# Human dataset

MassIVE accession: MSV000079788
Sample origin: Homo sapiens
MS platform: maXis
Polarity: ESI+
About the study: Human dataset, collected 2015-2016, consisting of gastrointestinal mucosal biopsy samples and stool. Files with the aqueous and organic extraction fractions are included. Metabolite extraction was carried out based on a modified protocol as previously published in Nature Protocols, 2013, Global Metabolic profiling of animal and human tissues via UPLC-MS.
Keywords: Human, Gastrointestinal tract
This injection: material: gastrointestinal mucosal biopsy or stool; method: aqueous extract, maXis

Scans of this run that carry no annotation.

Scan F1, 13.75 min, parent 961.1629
{"ms2": [[157.0984,4],[197.1064,4],[264.1740,5],[273.1787,4],[360.2432,6],[445.2609,4],[525.3278,5],[691.4308,4],[737.4871,7],[738.5057,5],[795.5114,6],[873.0347,4],[873.6022,4],[928.8799,4],[941.2400,5],[959.1604,5],[959.6625,6],[961.1606,100]]}

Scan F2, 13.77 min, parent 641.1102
{"ms2": [[157.1015,56],[175.1354,48],[233.1749,41],[357.2781,52],[380.2408,86],[380.7435,51],[389.2497,100],[409.2659,80],[409.7655,43],[438.2874,46],[438.7869,51],[447.2912,92],[467.3028,64],[496.3275,45],[505.3332,44],[506.3340,46],[525.3442,49],[621.4166,49]]}

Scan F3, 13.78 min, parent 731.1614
{"ms2": [[117.0936,6],[137.1127,8],[191.1255,6],[195.1486,6],[217.1209,8],[269.8225,6],[380.2463,9],[433.2686,10],[447.2941,9],[477.3128,6],[487.3287,7],[498.0486,8],[525.3318,8],[583.8860,7],[624.3995,6],[728.3292,6],[728.5130,7],[731.1549,100]]}

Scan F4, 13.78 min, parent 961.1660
{"ms2": [[186.1242,4],[201.1278,4],[215.1489,4],[236.1632,4],[302.1982,4],[325.1467,4],[331.2154,4],[412.2458,4],[505.3293,4],[563.3796,5],[622.4032,4],[701.4569,5],[711.3961,4],[727.3454,5],[796.5408,5],[881.0302,4],[959.3015,4],[961.1639,100]]}

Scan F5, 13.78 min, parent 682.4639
{"ms2": [[227.1310,5],[380.2429,7],[402.7612,5],[408.2591,7],[409.7564,8],[447.2830,5],[460.7892,5],[488.3282,6],[489.8393,6],[505.3356,5],[554.3643,7],[621.4109,8],[647.8717,5],[663.4426,5],[665.4734,5],[679.4402,5],[680.4587,6],[682.4608,100]]}

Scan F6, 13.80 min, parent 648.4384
{"ms2": [[108.0826,3],[117.0917,3],[175.1307,4],[177.1136,2],[186.1210,3],[209.0105,2],[351.2255,2],[390.2555,2],[447.2999,3],[496.3288,3],[505.3334,3],[525.3549,3],[561.3577,3],[563.3761,3],[621.4235,4],[632.8740,2],[646.4288,3],[648.4377,100]]}

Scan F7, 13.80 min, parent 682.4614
{"ms2": [[108.0881,7],[117.0910,9],[157.1200,5],[175.1323,6],[186.1264,6],[371.2354,5],[373.2314,7],[388.2325,5],[402.7581,5],[409.2658,7],[430.7829,5],[446.2785,7],[496.3336,6],[503.3301,7],[508.5045,5],[549.3646,5],[563.3788,5],[682.4618,100]]}

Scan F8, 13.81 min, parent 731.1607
{"ms2": [[117.0919,4],[166.1273,4],[233.1748,5],[389.2469,4],[405.2411,4],[424.7691,4],[447.2911,4],[490.2917,4],[496.3252,5],[547.3718,4],[562.8713,4],[565.3692,4],[637.4031,6],[679.4512,5],[727.6943,5],[728.1437,4],[729.4968,4],[731.1583,100]]}

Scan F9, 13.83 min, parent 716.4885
{"ms2": [[117.0892,6],[149.1373,8],[158.0819,6],[175.1346,7],[195.1458,7],[231.1134,7],[264.2710,6],[339.2640,6],[361.2125,6],[414.2929,15],[576.3915,7],[662.7696,6],[675.2202,6],[692.1216,6],[709.4647,6],[714.3079,6],[714.6510,7],[716.4838,100]]}

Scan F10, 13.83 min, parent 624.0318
{"ms2": [[477.9880,4],[540.0050,12],[558.0155,4],[622.0281,100]]}

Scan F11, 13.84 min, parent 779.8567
{"ms2": [[184.0748,6],[193.1144,5],[360.2091,5],[389.2506,6],[402.7623,5],[447.2892,6],[480.2766,6],[490.3041,7],[495.3208,5],[499.9869,6],[685.9623,6],[721.4814,5],[739.2448,6],[747.7374,5],[776.6868,6],[777.3176,5],[778.3294,6],[779.8542,100]]}

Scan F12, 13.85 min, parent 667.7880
{"ms2": [[115.0747,6],[117.0903,5],[137.1030,7],[157.1245,7],[166.1281,8],[175.1345,5],[331.2036,5],[378.2464,5],[389.2517,7],[409.2705,7],[487.3035,6],[545.3568,5],[621.4130,7],[622.0248,15],[623.0250,7],[648.4500,7],[665.4485,5],[667.7847,100]]}

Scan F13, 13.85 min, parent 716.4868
{"ms2": [[115.0723,7],[351.7344,6],[380.2293,7],[414.2946,8],[416.3276,7],[463.2809,6],[487.3302,6],[505.3304,7],[518.6756,6],[549.3618,10],[563.3645,6],[574.5037,6],[674.6996,9],[679.4643,7],[680.4794,6],[714.4619,7],[714.7045,6],[716.4807,100]]}

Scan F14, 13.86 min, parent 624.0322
{"ms2": [[540.0042,11],[622.0284,100]]}

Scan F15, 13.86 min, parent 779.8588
{"ms2": [[108.0902,5],[117.0920,5],[175.1363,10],[233.1722,6],[386.4301,5],[409.2610,7],[410.7722,5],[461.2978,8],[490.3239,5],[495.6619,5],[503.3658,5],[514.6763,5],[564.3475,5],[621.3748,6],[678.7722,5],[767.1707,6],[774.8188,5],[779.8588,100]]}

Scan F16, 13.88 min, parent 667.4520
{"ms2": [[117.0914,5],[157.1210,3],[175.1308,5],[264.2709,3],[313.2028,5],[389.2476,5],[438.2835,4],[447.3002,4],[491.3131,3],[496.3287,3],[496.8328,3],[505.3350,3],[563.3734,5],[621.4144,5],[622.0337,4],[632.4232,3],[661.4522,4],[667.4501,100]]}

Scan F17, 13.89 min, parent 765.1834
{"ms2": [[108.0853,12],[115.0760,19],[157.1226,10],[175.1338,13],[215.1795,10],[309.2491,8],[321.2609,9],[337.2535,8],[389.2376,9],[445.2928,10],[447.2839,11],[464.2710,11],[480.2794,8],[481.2701,9],[665.4063,9],[667.7729,8],[701.4039,8],[765.1749,100]]}

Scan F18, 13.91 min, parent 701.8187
{"ms2": [[115.0774,47],[117.0907,67],[137.1105,82],[175.1309,100],[233.1732,65],[389.2570,89],[390.2617,55],[431.2744,51],[447.2874,54],[535.3323,54],[549.3510,72],[549.8467,72],[593.3639,53],[648.4642,48],[682.4540,52],[698.1818,60],[699.9477,53],[700.2141,91]]}

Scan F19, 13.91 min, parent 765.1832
{"ms2": [[157.1190,7],[232.1129,9],[233.1757,8],[337.2495,8],[349.1762,8],[409.7643,9],[429.2782,7],[464.2910,15],[465.2828,7],[474.3444,7],[488.2904,7],[505.3075,7],[621.4080,7],[668.0558,8],[707.4487,7],[716.4961,9],[724.1710,7],[765.1819,100]]}

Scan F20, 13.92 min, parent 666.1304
{"ms2": [[117.0927,47],[157.0990,42],[157.1229,56],[175.1303,58],[351.2169,39],[380.7305,48],[389.2521,41],[409.7669,41],[438.2835,100],[447.2846,57],[525.3432,47],[553.8752,51],[621.4149,45],[622.0229,95],[663.1107,61],[663.4446,73],[663.6790,48],[664.1804,54]]}

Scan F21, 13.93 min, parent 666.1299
{"ms2": [[157.1091,46],[175.1324,44],[389.2568,92],[409.2690,83],[421.2655,50],[438.2796,47],[447.2983,65],[467.8045,49],[495.3174,76],[525.3511,49],[563.3745,67],[621.4292,76],[622.0268,100],[623.0356,44],[663.1130,75],[663.4183,56],[663.4495,59],[663.6940,48]]}

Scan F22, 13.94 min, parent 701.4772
{"ms2": [[108.0853,10],[117.0913,13],[129.0403,6],[137.1076,10],[166.1313,7],[175.1362,10],[255.1551,7],[371.2539,6],[380.2424,9],[389.2530,7],[409.2597,7],[447.2766,10],[489.3021,8],[505.3511,9],[605.3772,9],[679.4440,7],[682.7998,7],[701.4716,100]]}

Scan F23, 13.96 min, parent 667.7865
{"ms2": [[117.0895,4],[186.1253,5],[215.1427,3],[351.2246,3],[371.2338,2],[387.2467,2],[389.2558,2],[429.2701,2],[438.2906,2],[447.2882,2],[467.3076,4],[505.3243,3],[563.3694,4],[583.3737,3],[621.4128,2],[622.0260,4],[648.0999,2],[667.7838,100]]}

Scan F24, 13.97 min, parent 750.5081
{"ms2": [[175.1236,9],[217.1355,7],[361.2374,8],[371.2349,8],[417.2596,10],[445.2693,9],[467.3029,9],[496.3416,7],[628.4410,9],[681.4093,7],[698.7926,7],[708.3580,8],[737.5259,7],[747.9827,16],[748.5153,10],[748.8102,8],[749.0059,8],[750.5066,100]]}

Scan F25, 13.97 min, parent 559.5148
{"ms2": [[107.9723,8],[165.0901,7],[174.0589,6],[197.1539,7],[215.0993,7],[244.9851,6],[255.1436,9],[256.0122,6],[262.7398,7],[278.2897,7],[294.2664,7],[375.1911,6],[449.9726,7],[503.4062,6],[533.8510,6],[539.4988,6],[557.3910,6],[559.5115,100]]}

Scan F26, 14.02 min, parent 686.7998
{"ms2": [[108.0836,8],[117.0908,9],[157.1222,6],[175.1312,7],[233.1714,7],[302.2101,8],[389.2512,7],[409.2586,6],[429.2650,5],[447.2912,8],[496.3261,9],[505.3399,6],[549.3543,5],[679.4412,6],[681.4697,7],[683.1255,7],[684.9490,8],[686.7981,100]]}

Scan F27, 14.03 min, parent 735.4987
{"ms2": [[175.1346,9],[389.2452,5],[419.2675,6],[421.8085,5],[425.2876,5],[445.2692,5],[446.2792,5],[447.2976,5],[525.3362,7],[651.4039,6],[675.4927,5],[694.1966,6],[731.8083,6],[732.7125,8],[732.9749,5],[733.2122,5],[733.4708,7],[735.4942,100]]}

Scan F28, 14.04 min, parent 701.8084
{"ms2": [[177.1218,5],[215.1373,5],[323.2724,4],[341.2847,4],[351.2084,4],[389.2525,4],[416.3160,4],[417.3198,7],[420.2561,6],[447.2949,5],[525.3497,6],[648.1049,4],[670.1876,4],[677.4451,5],[698.9618,5],[699.9523,5],[700.2080,5],[701.8069,100]]}

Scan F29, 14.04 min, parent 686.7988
{"ms2": [[115.0766,4],[117.0929,5],[137.1036,5],[151.1003,4],[233.1726,4],[273.1753,4],[329.2083,4],[332.2039,4],[389.2515,5],[438.2859,6],[438.7826,3],[447.2976,6],[505.3346,4],[563.3678,4],[583.3840,4],[661.4319,4],[680.4571,5],[686.7985,100]]}

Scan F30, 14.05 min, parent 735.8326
{"ms2": [[157.1258,6],[175.1333,6],[233.1817,5],[351.2271,6],[380.7459,5],[424.2690,5],[460.2854,5],[489.8199,5],[497.3206,6],[505.3438,5],[511.3300,8],[540.3517,4],[551.8323,5],[681.4508,5],[701.5142,6],[709.4716,5],[733.4892,10],[735.8317,100]]}

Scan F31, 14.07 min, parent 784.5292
{"ms2": [[115.0730,7],[148.0085,8],[233.1682,7],[349.1789,6],[351.8915,6],[380.2505,7],[447.2784,6],[467.3061,6],[486.2620,8],[504.3088,6],[551.8419,6],[600.4128,7],[616.5244,6],[681.4418,7],[743.9551,7],[780.4969,7],[781.5314,11],[784.5295,100]]}

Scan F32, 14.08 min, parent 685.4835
{"ms2": [[108.0869,43],[117.0901,45],[175.1338,51],[233.1749,56],[342.2076,43],[371.2449,41],[380.2444,56],[390.2514,42],[409.2646,100],[438.7782,54],[447.2911,54],[467.3072,49],[496.8320,43],[505.3309,90],[621.4146,42],[682.1183,49],[682.4579,49],[683.4567,58]]}

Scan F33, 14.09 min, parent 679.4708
{"ms2": [[186.1218,39],[313.1986,35],[351.2234,48],[380.2403,42],[409.2635,78],[409.7786,49],[438.2856,100],[438.7860,43],[458.2968,45],[467.3059,64],[467.8122,34],[468.3117,33],[496.3277,55],[505.3316,42],[563.3755,43],[621.4191,40],[677.4439,33],[677.9478,37]]}

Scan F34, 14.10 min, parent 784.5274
{"ms2": [[215.1403,8],[233.1725,9],[359.2238,6],[389.2478,6],[407.2547,6],[423.2777,6],[439.2815,7],[447.2896,6],[529.3361,7],[591.3696,10],[679.4509,6],[698.2458,6],[722.1649,6],[731.7915,10],[740.4716,6],[742.9797,7],[779.9633,7],[784.5255,100]]}

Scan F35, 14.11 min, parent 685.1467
{"ms2": [[175.1334,46],[233.1742,38],[313.1968,41],[379.2332,39],[380.2666,38],[409.2697,43],[438.2851,100],[438.7875,48],[447.3087,38],[467.3062,58],[496.8293,37],[505.3288,85],[621.4211,50],[679.4537,60],[682.1282,55],[682.7975,45],[683.1254,52],[683.4637,47]]}

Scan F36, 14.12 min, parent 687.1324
{"ms2": [[117.0901,4],[175.1348,2],[291.2205,2],[313.2002,3],[372.2336,2],[380.2454,3],[389.2426,2],[410.2648,2],[438.2830,3],[447.2922,3],[467.3104,2],[467.8078,2],[505.3361,2],[525.3466,3],[621.4141,3],[679.4563,4],[683.6672,2],[687.1330,100]]}

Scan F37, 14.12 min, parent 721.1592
{"ms2": [[108.0861,6],[175.1356,8],[186.1252,6],[314.2768,6],[344.2118,7],[361.2122,7],[389.2527,8],[402.2576,6],[447.2984,7],[467.8188,5],[497.2587,5],[505.3239,8],[525.3383,6],[592.3833,6],[638.4286,6],[665.4562,9],[719.4856,10],[721.1559,100]]}

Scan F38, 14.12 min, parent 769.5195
{"ms2": [[175.1291,12],[186.1229,15],[196.0851,9],[223.8050,8],[352.2388,8],[413.5076,11],[432.2700,14],[446.2819,10],[488.2831,11],[549.3525,9],[555.5975,10],[599.3741,12],[602.4021,9],[607.3887,8],[713.1171,9],[753.4812,9],[766.1754,11],[769.5206,100]]}

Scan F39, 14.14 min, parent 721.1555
{"ms2": [[117.0897,6],[175.1335,7],[389.2538,9],[389.3109,5],[409.7685,6],[438.2852,7],[438.7853,8],[468.7998,6],[508.3388,5],[554.3800,6],[590.3360,6],[667.7767,6],[679.4565,6],[701.8259,9],[704.7498,5],[717.8106,5],[719.4735,6],[721.1542,100]]}

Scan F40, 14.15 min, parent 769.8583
{"ms2": [[115.0750,7],[117.0907,7],[175.1314,9],[331.2080,6],[347.1967,9],[380.7370,6],[438.2835,8],[447.2946,9],[475.2947,9],[525.3444,8],[665.4455,11],[679.4675,7],[681.1234,6],[725.7414,7],[766.1788,9],[766.5056,7],[768.3249,8],[769.8546,100]]}

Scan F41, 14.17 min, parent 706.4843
{"ms2": [[99.0793,9],[175.1304,12],[215.1414,8],[267.1811,9],[322.1938,8],[438.7901,8],[487.3181,9],[495.3114,8],[504.3220,8],[523.3280,10],[534.5180,11],[545.3665,9],[642.4226,10],[663.1888,8],[703.4490,11],[703.7093,11],[704.4650,9],[706.4806,100]]}

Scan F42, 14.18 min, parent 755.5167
{"ms2": [[108.0845,23],[117.0929,13],[157.1009,21],[175.1332,17],[194.9986,12],[335.2044,15],[391.7298,13],[433.2733,13],[447.2848,18],[508.3300,17],[554.3785,16],[679.5040,13],[713.4521,12],[715.4756,12],[738.5256,16],[752.2482,13],[753.5265,16],[755.5150,100]]}

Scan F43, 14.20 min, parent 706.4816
{"ms2": [[117.0896,5],[157.1209,5],[175.1346,11],[186.1241,9],[389.2500,6],[409.2786,7],[429.2821,6],[438.2884,5],[447.3015,5],[487.3114,5],[496.3258,7],[505.3346,6],[679.4628,5],[703.4614,5],[703.7043,14],[703.9741,5],[704.9774,5],[706.4788,100]]}

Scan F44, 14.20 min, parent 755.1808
{"ms2": [[108.0861,11],[117.0916,5],[176.1346,8],[195.0018,6],[219.0466,5],[371.2384,5],[389.2443,6],[409.2554,9],[446.2778,5],[453.7836,5],[662.4357,5],[701.5134,10],[706.1371,8],[740.2520,5],[751.5014,9],[752.8458,8],[753.4979,6],[755.1760,100]]}

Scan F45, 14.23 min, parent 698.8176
{"ms2": [[157.1033,50],[186.1230,75],[244.1677,49],[371.2387,49],[380.2341,100],[389.2552,60],[400.2628,57],[409.2627,72],[409.7580,54],[438.2852,70],[447.2892,88],[467.3062,69],[467.8113,61],[496.8221,61],[505.3311,73],[525.3428,58],[525.8497,70],[697.1483,68]]}

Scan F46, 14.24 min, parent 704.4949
{"ms2": [[133.0866,51],[157.1017,62],[175.1333,76],[233.1723,53],[389.2498,100],[409.2567,64],[438.2915,72],[447.2961,95],[495.3299,54],[545.3577,51],[554.3664,52],[679.4647,65],[701.4740,75],[701.8190,79],[702.1364,83],[702.1532,92],[702.4772,76],[702.7847,59]]}

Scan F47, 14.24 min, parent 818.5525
{"ms2": [[157.1194,16],[265.9529,16],[380.7395,14],[466.2868,15],[475.2962,15],[496.3289,18],[556.8649,16],[628.9201,14],[668.3394,17],[765.1933,18],[773.9883,15],[776.2878,14],[798.8851,14],[806.3218,15],[815.5163,15],[816.0772,23],[816.2988,16],[818.5564,100]]}

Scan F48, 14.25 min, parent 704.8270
{"ms2": [[157.1194,49],[175.1316,97],[186.1263,61],[233.1743,49],[380.2414,76],[380.7462,49],[409.2662,57],[438.2890,70],[496.3329,87],[525.3506,53],[525.8499,53],[526.3525,80],[554.3719,53],[679.4506,66],[701.4652,89],[701.8042,100],[702.4484,81],[702.8075,62]]}

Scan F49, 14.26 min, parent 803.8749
{"ms2": [[159.1228,10],[175.1278,11],[236.8857,10],[369.1672,10],[371.2441,10],[389.2406,12],[408.2836,11],[415.9437,12],[583.3939,13],[605.0643,10],[677.4619,10],[749.8129,15],[750.4877,15],[762.4909,11],[778.7020,10],[800.9154,11],[801.7652,17],[803.8737,100]]}

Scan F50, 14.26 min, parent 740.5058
{"ms2": [[108.0881,9],[175.1350,12],[244.1691,11],[402.2578,11],[409.2676,11],[431.2681,10],[438.2878,14],[487.3210,10],[489.8072,10],[678.4494,9],[686.7958,18],[687.1304,12],[687.4455,18],[692.9500,8],[702.9733,9],[720.8071,13],[722.4805,9],[740.5002,100]]}

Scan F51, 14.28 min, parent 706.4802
{"ms2": [[117.0942,2],[273.1828,2],[371.2347,2],[380.2416,2],[389.2528,2],[409.2621,2],[409.7643,3],[438.2862,3],[438.7987,2],[447.2903,3],[467.3068,3],[467.8156,2],[496.3293,4],[525.3430,3],[703.4715,2],[703.7108,3],[704.2297,2],[706.4780,100]]}

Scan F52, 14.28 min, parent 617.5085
{"ms2": [[170.9692,13],[289.9392,12],[316.9605,11],[321.2370,71],[322.2409,19],[323.2496,10],[336.9412,10],[349.9714,12],[359.7298,10],[393.9664,18],[403.7441,11],[455.9870,22],[457.9864,13],[475.9916,19],[477.9853,32],[540.0052,100],[558.0238,23],[617.5086,98]]}

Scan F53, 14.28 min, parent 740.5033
{"ms2": [[117.0883,7],[233.1756,7],[351.7160,6],[389.2481,7],[431.2808,9],[467.2889,7],[494.0021,7],[496.3176,8],[545.3701,7],[548.6953,6],[583.8843,6],[614.7531,7],[687.1108,11],[704.2222,8],[721.4673,6],[738.5008,15],[738.7621,7],[740.4990,100]]}

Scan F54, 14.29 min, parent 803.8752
{"ms2": [[186.1211,17],[422.2138,12],[433.8661,10],[457.6720,10],[532.0181,10],[574.1199,12],[612.4105,10],[679.4709,12],[706.5023,11],[741.6770,12],[762.5262,10],[763.7904,11],[764.0049,12],[768.4948,11],[776.0220,11],[801.5559,11],[802.3154,10],[803.8780,100]]}

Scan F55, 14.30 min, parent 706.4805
{"ms2": [[186.1235,3],[313.2047,2],[389.2483,5],[409.7665,3],[438.2851,3],[439.2910,2],[447.2922,3],[448.2998,3],[496.3296,5],[496.8307,3],[505.3214,2],[563.3716,6],[679.4633,3],[703.4659,3],[703.5141,2],[703.9655,4],[704.7115,2],[706.4820,100]]}

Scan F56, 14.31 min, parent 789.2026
{"ms2": [[148.0033,12],[175.1302,11],[186.1211,14],[313.1982,11],[344.2170,11],[460.3070,11],[481.8166,9],[504.2761,10],[518.3222,10],[620.4097,10],[621.3994,9],[696.7664,9],[757.4619,11],[786.0207,14],[786.2704,10],[787.3228,11],[787.5136,13],[789.2048,100]]}

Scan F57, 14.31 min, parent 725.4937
{"ms2": [[117.0895,33],[313.1941,24],[490.2582,25],[495.9592,24],[545.0093,24],[549.3435,25],[554.8568,39],[667.7841,26],[682.2115,25],[692.9340,25],[706.1451,54],[706.4699,42],[706.8185,25],[721.4892,34],[721.8052,24],[722.1589,69],[722.4816,49],[725.4920,100]]}

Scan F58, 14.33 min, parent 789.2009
{"ms2": [[134.0987,10],[389.2476,13],[461.5333,10],[482.7956,13],[488.2641,11],[503.2635,15],[504.2671,9],[505.3338,15],[518.3268,12],[543.8438,9],[679.4473,13],[737.4987,11],[747.2647,10],[752.7859,9],[786.1470,9],[786.5018,12],[787.5319,12],[789.2054,100]]}

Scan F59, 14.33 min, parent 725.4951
{"ms2": [[157.1235,12],[388.2322,12],[409.2775,17],[424.7817,12],[453.7845,18],[489.9674,12],[554.3672,14],[563.3825,12],[621.4193,13],[674.4194,13],[681.9344,12],[701.7738,12],[706.1462,15],[706.4864,16],[721.8088,15],[722.9675,14],[723.1327,12],[725.4864,100]]}

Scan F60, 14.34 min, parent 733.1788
{"ms2": [[117.0952,73],[175.1363,61],[233.1738,49],[371.2465,51],[380.2444,67],[380.7591,55],[389.2486,71],[409.2742,91],[433.2675,51],[434.2844,50],[438.2768,70],[467.2957,53],[593.3885,66],[665.4255,57],[730.2957,49],[730.8283,54],[731.1533,100],[731.4843,59]]}

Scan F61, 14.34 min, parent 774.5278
{"ms2": [[117.0929,19],[229.1482,19],[279.9123,20],[384.7500,17],[438.2922,27],[494.5862,16],[505.3227,20],[514.3472,17],[544.8514,18],[605.3989,17],[636.8409,17],[675.0863,16],[712.9528,16],[716.8320,26],[720.8138,24],[738.5259,17],[755.5137,24],[774.5319,100]]}

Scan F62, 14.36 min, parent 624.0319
{"ms2": [[477.9869,5],[540.0065,14],[558.0150,4],[622.0284,100]]}

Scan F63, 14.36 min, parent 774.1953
{"ms2": [[156.0874,17],[239.1486,18],[291.2171,20],[328.2126,18],[449.5254,19],[455.9620,17],[483.2711,22],[504.0273,18],[569.3692,27],[709.4687,24],[720.8193,21],[721.8174,25],[737.6933,19],[770.7917,18],[771.1057,17],[771.2877,20],[772.5258,25],[774.1895,100]]}

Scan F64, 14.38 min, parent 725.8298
{"ms2": [[117.0894,4],[157.1017,4],[157.1223,5],[175.1349,3],[186.1293,3],[331.2140,4],[351.2232,4],[467.2910,4],[467.8048,4],[487.3170,3],[496.8328,5],[525.3454,3],[622.4374,3],[706.1422,4],[721.5234,4],[722.1581,3],[724.1506,3],[725.8266,100]]}

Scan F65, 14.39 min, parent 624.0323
{"ms2": [[393.9698,4],[477.9859,6],[540.0034,11],[558.0148,5],[622.0287,100],[624.0327,5]]}

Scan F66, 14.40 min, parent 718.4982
{"ms2": [[117.0873,33],[175.1338,27],[186.1228,42],[313.2007,41],[332.8621,29],[351.2207,40],[380.2410,44],[409.2648,32],[438.2876,100],[438.7941,50],[447.2820,49],[465.5095,28],[467.3027,37],[497.3315,30],[525.3503,37],[582.3752,32],[716.1497,95],[716.4941,54]]}

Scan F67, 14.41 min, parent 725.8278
{"ms2": [[108.0862,4],[351.2182,3],[390.2474,3],[409.7651,3],[438.2755,4],[438.7880,4],[447.2951,7],[448.2878,3],[467.3001,4],[467.8157,4],[479.9706,3],[505.3265,4],[525.8624,3],[563.3766,3],[573.3812,3],[679.4573,7],[690.0610,3],[725.8270,100]]}

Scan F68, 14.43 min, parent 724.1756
{"ms2": [[117.0914,41],[175.1305,70],[177.1189,66],[273.1842,79],[389.2471,60],[409.2629,59],[409.7565,39],[467.3079,50],[496.3396,40],[505.3234,41],[525.3462,91],[554.3740,55],[563.3853,37],[679.4498,48],[720.8110,58],[721.1636,63],[721.4756,56],[721.8252,100]]}

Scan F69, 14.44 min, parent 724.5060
{"ms2": [[157.1274,70],[175.1349,59],[215.1422,67],[244.1667,55],[313.1978,58],[351.7298,93],[447.2831,91],[496.3289,100],[505.3277,65],[525.3568,61],[554.3656,58],[621.4180,89],[679.4600,74],[685.3796,54],[721.1583,82],[721.4803,86],[721.8184,57],[722.5079,61]]}

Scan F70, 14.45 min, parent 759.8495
{"ms2": [[156.0974,12],[175.1380,17],[233.1738,13],[385.2188,13],[388.2323,12],[438.2992,13],[445.2907,13],[447.2823,14],[500.2991,13],[681.7788,12],[700.4534,15],[706.1292,18],[706.4742,32],[706.8190,21],[740.4966,28],[757.4871,13],[758.0082,16],[759.8482,100]]}

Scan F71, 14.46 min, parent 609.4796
{"ms2": [[157.1086,8],[163.0026,9],[225.7836,10],[236.2369,8],[281.0760,9],[310.3148,9],[325.1983,8],[327.2259,100],[327.3408,8],[328.2281,26],[438.2924,9],[535.3563,8],[539.8600,8],[545.9904,10],[574.9789,11],[588.8774,8],[607.6178,9],[609.4755,48]]}

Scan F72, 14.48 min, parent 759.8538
{"ms2": [[175.1332,13],[386.9629,10],[387.7306,10],[431.7809,11],[438.2896,12],[444.9422,10],[447.2893,11],[448.3027,11],[673.4587,10],[701.4631,11],[706.1517,19],[706.4795,26],[717.9863,15],[718.2360,15],[740.5045,10],[756.5457,11],[757.5123,12],[759.8504,100]]}

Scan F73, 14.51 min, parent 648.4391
{"ms2": [[108.0842,13],[145.9418,16],[166.1250,17],[186.1294,14],[247.8189,13],[380.2469,14],[380.7594,13],[401.1055,13],[438.3093,16],[447.2838,14],[487.3084,15],[512.3997,14],[547.6987,15],[556.7060,15],[611.4703,19],[643.3419,16],[646.1724,13],[648.4396,100]]}

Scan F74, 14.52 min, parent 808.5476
{"ms2": [[167.0780,14],[208.1400,13],[443.8097,14],[608.7126,13],[718.9760,13],[725.8409,15],[754.4421,14],[766.1735,13],[766.4869,14],[767.5318,18],[771.7190,18],[772.2131,17],[790.0232,17],[801.2762,15],[805.5264,22],[805.8597,30],[806.1365,13],[808.5490,100]]}
